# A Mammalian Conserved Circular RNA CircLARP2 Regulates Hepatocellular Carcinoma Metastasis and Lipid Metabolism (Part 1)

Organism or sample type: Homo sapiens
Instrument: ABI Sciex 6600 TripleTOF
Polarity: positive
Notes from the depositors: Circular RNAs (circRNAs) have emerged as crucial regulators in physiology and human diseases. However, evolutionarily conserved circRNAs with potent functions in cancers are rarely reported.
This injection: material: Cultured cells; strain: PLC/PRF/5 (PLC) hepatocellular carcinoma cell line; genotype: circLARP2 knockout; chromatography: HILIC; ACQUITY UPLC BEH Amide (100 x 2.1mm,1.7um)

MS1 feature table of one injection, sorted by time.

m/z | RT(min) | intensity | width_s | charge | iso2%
140.937 | 4.28 | 4.7e3 | 9 | - | -
527.200 | 4.28 | 4.4e3 | 6 | - | -
624.868 | 4.28 | 4.0e3 | 7 | - | -
486.832 | 4.28 | 2.7e3 | 17 | - | -
514.826 | 4.28 | 2.4e3 | 7 | - | -
728.796 | 4.29 | 1.1e4 | 6 | 1 | 20
924.749 | 4.29 | 8.9e3 | 5 | 1 | 27
1116.703 | 4.29 | 7.1e3 | 6 | 1 | 110
290.883 | 4.29 | 5.9e3 | 10 | - | -
1120.703 | 4.29 | 4.1e3 | 5 | - | -
798.869 | 4.29 | 3.9e3 | 8 | - | -
212.009 | 4.29 | 3.6e3 | 10 | - | -
1021.722 | 4.29 | 3.4e3 | 7 | - | -
612.805 | 4.29 | 3.2e3 | 12 | - | -
700.751 | 4.29 | 2.9e3 | 12 | - | -
1156.643 | 4.29 | 2.5e3 | 6 | - | -
586.808 | 4.29 | 2.4e3 | 7 | - | -
429.535 | 4.29 | 2.3e3 | 5 | - | -
610.847 | 4.31 | 5.8e3 | 13 | - | -
962.683 | 4.31 | 3.5e3 | 7 | - | -
1058.657 | 4.31 | 3.2e3 | 6 | - | -
1158.634 | 4.31 | 2.6e3 | 5 | - | -
584.810 | 4.31 | 2.4e3 | 17 | - | -
602.777 | 4.32 | 1.5e4 | 12 | - | -
604.774 | 4.32 | 1.3e4 | 12 | - | -
666.757 | 4.32 | 9.3e3 | 6 | - | -
504.800 | 4.32 | 8.3e3 | 16 | - | -
506.799 | 4.32 | 8.0e3 | 15 | 1 | 32
764.731 | 4.32 | 6.5e3 | 12 | 1 | 80
675.844 | 4.32 | 6.5e3 | 12 | 1 | 27
577.869 | 4.32 | 4.0e3 | 10 | - | -
606.772 | 4.32 | 3.5e3 | 7 | - | -
864.705 | 4.32 | 3.4e3 | 12 | - | -
560.859 | 4.32 | 3.2e3 | 5 | - | -
898.708 | 4.32 | 3.2e3 | 7 | - | -
798.725 | 4.32 | 3.1e3 | 5 | - | -
702.747 | 4.32 | 2.9e3 | 7 | - | -
406.823 | 4.32 | 2.6e3 | 17 | - | -
800.726 | 4.32 | 2.5e3 | 7 | - | -
212.867 | 4.32 | 2.5e3 | 4 | - | -
896.705 | 4.32 | 2.5e3 | 9 | - | -
605.785 | 4.32 | 2.3e3 | 4 | - | -
568.779 | 4.33 | 6.3e3 | 16 | - | -
668.754 | 4.33 | 5.5e3 | 12 | - | -
192.906 | 4.33 | 5.4e3 | 7 | - | -
512.870 | 4.33 | 4.7e3 | 16 | - | -
470.799 | 4.33 | 4.6e3 | 9 | - | -
862.710 | 4.33 | 4.4e3 | 8 | - | -
414.899 | 4.33 | 4.0e3 | 3 | - | -
570.776 | 4.33 | 3.8e3 | 15 | - | -
835.811 | 4.33 | 3.5e3 | 6 | - | -
612.845 | 4.33 | 3.1e3 | 13 | - | -
837.806 | 4.33 | 2.7e3 | 9 | - | -
472.799 | 4.33 | 2.2e3 | 3 | - | -
362.900 | 4.34 | 9.3e3 | 4 | - | -
264.928 | 4.34 | 8.3e3 | 5 | - | -
372.826 | 4.34 | 7.5e3 | 17 | - | -
737.828 | 4.34 | 4.4e3 | 11 | 1 | -
392.904 | 4.34 | 3.6e3 | 13 | - | -
374.824 | 4.34 | 3.6e3 | 16 | - | -
381.918 | 4.34 | 3.0e3 | 5 | - | -
681.919 | 4.34 | 2.8e3 | 3 | - | -
639.852 | 4.34 | 2.5e3 | 10 | - | -
541.875 | 4.34 | 2.4e3 | 11 | - | -
477.038 | 4.35 | 1.3e4 | 6 | - | -
387.990 | 4.35 | 5.5e3 | 4 | - | -
361.955 | 4.35 | 4.9e3 | 4 | - | -
433.976 | 4.35 | 4.7e3 | 3 | - | -
511.020 | 4.35 | 4.3e3 | 3 | - | -
583.942 | 4.35 | 3.1e3 | 9 | - | -
227.089 | 4.35 | 3.1e3 | 3 | - | -
443.899 | 4.35 | 3.0e3 | 5 | - | -
256.980 | 4.35 | 2.7e3 | 7 | - | -
463.975 | 4.35 | 2.2e3 | 3 | - | -
485.968 | 4.35 | 2.1e3 | 4 | - | -
310.984 | 4.35 | 2.0e3 | 4 | - | -
476.042 | 4.36 | 6.6e3 | 7 | - | -
411.046 | 4.36 | 5.4e3 | 4 | 1 | -
459.061 | 4.36 | 4.2e3 | 3 | - | -
644.086 | 4.36 | 4.0e3 | 3 | 1 | 49
263.978 | 4.36 | 2.6e3 | 6 | - | -
290.014 | 4.36 | 2.3e3 | 4 | - | -
166.085 | 4.37 | 1.5e4 | 13 | 1 | -
580.094 | 4.37 | 9.6e3 | 4 | 1 | 29
219.025 | 4.37 | 6.8e3 | 11 | - | -
505.045 | 4.37 | 4.2e3 | 4 | - | -
205.095 | 4.37 | 3.9e3 | 12 | - | -
715.161 | 4.37 | 3.3e3 | 3 | - | -
494.138 | 4.37 | 3.1e3 | 3 | - | -
884.211 | 4.37 | 2.7e3 | 2 | - | -
235.075 | 4.37 | 2.7e3 | 4 | 1 | -
530.136 | 4.39 | 6.2e3 | 4 | 1 | -
433.029 | 4.39 | 5.6e3 | 4 | 1 | 47
450.998 | 4.39 | 4.2e3 | 5 | 1 | 65
425.134 | 4.39 | 3.8e3 | 5 | - | -
103.053 | 4.39 | 3.1e3 | 13 | - | -
325.089 | 4.39 | 2.6e3 | 3 | - | -
337.910 | 4.39 | 2.4e3 | 3 | - | -
442.169 | 4.39 | 2.2e3 | 3 | - | -
361.087 | 4.40 | 6.2e3 | 7 | 1 | 26
